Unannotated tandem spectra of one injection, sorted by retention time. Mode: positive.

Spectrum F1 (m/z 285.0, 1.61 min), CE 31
strong (>30%): 153.1

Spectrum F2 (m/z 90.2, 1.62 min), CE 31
strong (>30%): 62.1 72.2
medium (5-30%): 61.4
weak (<5%): 58.2 73.1 90.1

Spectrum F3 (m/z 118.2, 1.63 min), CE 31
strong (>30%): 72.1
weak (<5%): 100.1

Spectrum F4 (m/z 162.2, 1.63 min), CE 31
strong (>30%): 116.1 144.0
medium (5-30%): 90.1
weak (<5%): 145.1

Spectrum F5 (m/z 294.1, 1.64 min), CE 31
strong (>30%): 276.1

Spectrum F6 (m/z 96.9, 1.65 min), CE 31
strong (>30%): 55.1 69.1 79.2
medium (5-30%): 67.0 96.9
weak (<5%): 81.1 88.2

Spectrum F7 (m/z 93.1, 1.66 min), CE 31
strong (>30%): 75.1
medium (5-30%): 57.1

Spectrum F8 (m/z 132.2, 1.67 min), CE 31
strong (>30%): 86.2

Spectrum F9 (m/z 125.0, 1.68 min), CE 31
strong (>30%): 69.1 107.1
medium (5-30%): 68.1 81.1 82.2 83.2 93.1 96.2 97.2 106.2 108.2 125.1
weak (<5%): 57.1 58.2 67.1 70.2 79.1 80.5 84.2 89.0 95.1 98.0 109.2

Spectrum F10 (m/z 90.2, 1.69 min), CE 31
strong (>30%): 62.1 72.2
medium (5-30%): 61.3
weak (<5%): 58.1 60.1 73.2 90.2

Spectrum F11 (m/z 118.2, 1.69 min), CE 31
strong (>30%): 72.2
weak (<5%): 100.1

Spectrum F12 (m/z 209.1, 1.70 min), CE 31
strong (>30%): 192.1
weak (<5%): 94.1 163.1

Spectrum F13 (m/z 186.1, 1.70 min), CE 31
strong (>30%): 110.2 167.2 168.3 169.1 170.1
medium (5-30%): 77.1 95.0 104.2 111.1 120.0 123.1 126.1 139.3 140.2 142.1 143.1 149.1 151.2 154.0 157.2 158.2
weak (<5%): 127.2 128.4 138.1 141.0 150.4 153.1 166.5

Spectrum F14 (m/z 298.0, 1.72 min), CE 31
strong (>30%): 152.2

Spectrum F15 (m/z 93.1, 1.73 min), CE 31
strong (>30%): 75.1
medium (5-30%): 57.2

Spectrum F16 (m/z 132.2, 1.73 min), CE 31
strong (>30%): 86.2

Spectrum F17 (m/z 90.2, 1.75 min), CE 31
strong (>30%): 62.2 72.1
medium (5-30%): 61.5 73.2
weak (<5%): 58.2 60.4 90.1

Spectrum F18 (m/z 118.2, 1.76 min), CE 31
strong (>30%): 72.1
weak (<5%): 100.1

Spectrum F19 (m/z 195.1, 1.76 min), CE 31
strong (>30%): 178.1
medium (5-30%): 89.1 133.2 149.1 177.4
weak (<5%): 70.1 135.2 150.1 151.1 152.1 154.1 161.9 163.1 179.1

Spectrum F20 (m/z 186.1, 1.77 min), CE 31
strong (>30%): 110.2 167.1 168.2 169.1 170.1
medium (5-30%): 102.2 103.2 111.2 120.1 123.2 126.2 139.1 140.1 142.2 143.1 149.1 151.1 153.0 157.1 158.2
weak (<5%): 95.2 104.2 125.1 127.1 141.1 144.1 150.1 154.1

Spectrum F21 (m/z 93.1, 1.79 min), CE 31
strong (>30%): 75.1
medium (5-30%): 57.1

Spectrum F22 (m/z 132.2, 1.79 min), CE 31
strong (>30%): 86.3

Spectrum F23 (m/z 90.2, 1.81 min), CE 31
strong (>30%): 62.0 72.1
medium (5-30%): 61.2
weak (<5%): 57.2 58.1 59.8 73.1 90.1

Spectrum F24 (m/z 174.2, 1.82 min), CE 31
strong (>30%): 128.2
medium (5-30%): 127.2
weak (<5%): 126.2 129.2 156.1 157.2

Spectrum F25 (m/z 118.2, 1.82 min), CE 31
strong (>30%): 72.2
weak (<5%): 73.1 100.0 118.2

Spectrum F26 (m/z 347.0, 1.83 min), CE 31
strong (>30%): 174.1
medium (5-30%): 128.2
weak (<5%): 127.2

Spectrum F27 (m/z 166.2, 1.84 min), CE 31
strong (>30%): 120.1
weak (<5%): 121.1 149.1

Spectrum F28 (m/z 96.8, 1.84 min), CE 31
strong (>30%): 69.2 79.2

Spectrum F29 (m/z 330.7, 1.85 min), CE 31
strong (>30%): 166.1
medium (5-30%): 120.2

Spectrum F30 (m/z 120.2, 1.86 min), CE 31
strong (>30%): 93.1 120.1
medium (5-30%): 102.2 103.2
weak (<5%): 58.1 72.3 74.3 91.3 94.1 104.3

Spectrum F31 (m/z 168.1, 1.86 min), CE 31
strong (>30%): 121.1
medium (5-30%): 120.2 150.1
weak (<5%): 122.2

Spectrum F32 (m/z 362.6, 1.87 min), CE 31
strong (>30%): 344.1
medium (5-30%): 166.1 194.1 248.1 249.0 287.1 316.1 319.2 345.2
weak (<5%): 157.1 195.0 196.3 197.2 198.1 242.9 257.1 302.2 303.3 314.0 317.1 318.2 325.5 328.3 334.0 348.0 350.4 352.6 353.4

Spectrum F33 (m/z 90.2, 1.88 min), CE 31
strong (>30%): 62.2 72.1
medium (5-30%): 61.4
weak (<5%): 60.3 73.0 90.2

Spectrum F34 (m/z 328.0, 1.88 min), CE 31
strong (>30%): 310.2

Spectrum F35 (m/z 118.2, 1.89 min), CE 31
strong (>30%): 72.1
weak (<5%): 100.0

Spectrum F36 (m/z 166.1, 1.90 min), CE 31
strong (>30%): 120.1
weak (<5%): 149.0

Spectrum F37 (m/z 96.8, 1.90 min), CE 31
strong (>30%): 55.2 69.1 79.1
medium (5-30%): 67.1 97.1
weak (<5%): 79.7 80.6 81.3

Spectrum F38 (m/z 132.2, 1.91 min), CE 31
strong (>30%): 86.1
weak (<5%): 114.1

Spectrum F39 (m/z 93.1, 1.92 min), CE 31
strong (>30%): 75.1
medium (5-30%): 57.1

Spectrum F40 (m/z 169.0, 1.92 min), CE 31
strong (>30%): 141.1 151.1
medium (5-30%): 107.2 123.2 137.0 150.3
weak (<5%): 95.2 99.2 109.0 111.2 112.1 120.3 122.2 124.1 125.1 126.1 127.2 133.2 136.0 140.1 152.1

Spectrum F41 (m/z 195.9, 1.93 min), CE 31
strong (>30%): 121.1 163.9 168.1
medium (5-30%): 89.2 133.1 177.1 178.1 181.1
weak (<5%): 70.2 107.2 134.2 138.2 140.2 150.2 151.1 153.2 154.1 169.2 179.1 181.9 196.2

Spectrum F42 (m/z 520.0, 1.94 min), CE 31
strong (>30%): 196.1
medium (5-30%): 358.0
weak (<5%): 154.2

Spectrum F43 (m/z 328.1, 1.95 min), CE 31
strong (>30%): 310.1

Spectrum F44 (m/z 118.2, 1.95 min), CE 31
strong (>30%): 72.1
weak (<5%): 100.0

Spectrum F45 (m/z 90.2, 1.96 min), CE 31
strong (>30%): 61.9 72.0
weak (<5%): 58.2 59.3 60.5 70.9 73.2 90.1

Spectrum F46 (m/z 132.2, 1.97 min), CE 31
strong (>30%): 86.2

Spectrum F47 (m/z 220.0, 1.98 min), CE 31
strong (>30%): 90.1 202.1
medium (5-30%): 184.2
weak (<5%): 72.2 116.1 174.1 203.2

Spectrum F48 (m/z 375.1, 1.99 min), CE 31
strong (>30%): 340.1 358.0
medium (5-30%): 357.3
weak (<5%): 356.5

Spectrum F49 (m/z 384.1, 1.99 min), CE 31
strong (>30%): 252.1
weak (<5%): 253.1

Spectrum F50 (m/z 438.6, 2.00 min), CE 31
strong (>30%): 196.2 420.1 421.1
medium (5-30%): 137.2 223.1 258.2 317.5 348.1 350.2 353.4 354.1 362.9 373.2 374.1 376.3 378.3 388.0 394.6 395.5 396.7 400.7 406.2 407.0 416.0 424.2 426.9 429.2 430.6

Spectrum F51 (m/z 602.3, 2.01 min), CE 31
strong (>30%): 503.4 540.4
medium (5-30%): 303.2 348.1 380.2 406.2 439.2 556.0 563.8 564.9 572.0 586.3
weak (<5%): 185.2 275.2 407.0 430.3 433.3 461.1 494.5 504.4 559.1 561.4 562.8 583.2 584.0 585.1 588.8 589.5

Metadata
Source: Rattus norvegicus
MS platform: Thermo Q Exactive Orbitrap
Method: positive mode, reversed phase C18-PFP
Material: brain tissue
Sample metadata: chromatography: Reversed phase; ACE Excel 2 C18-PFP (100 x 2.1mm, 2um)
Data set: Cocaine administration and withdrawal
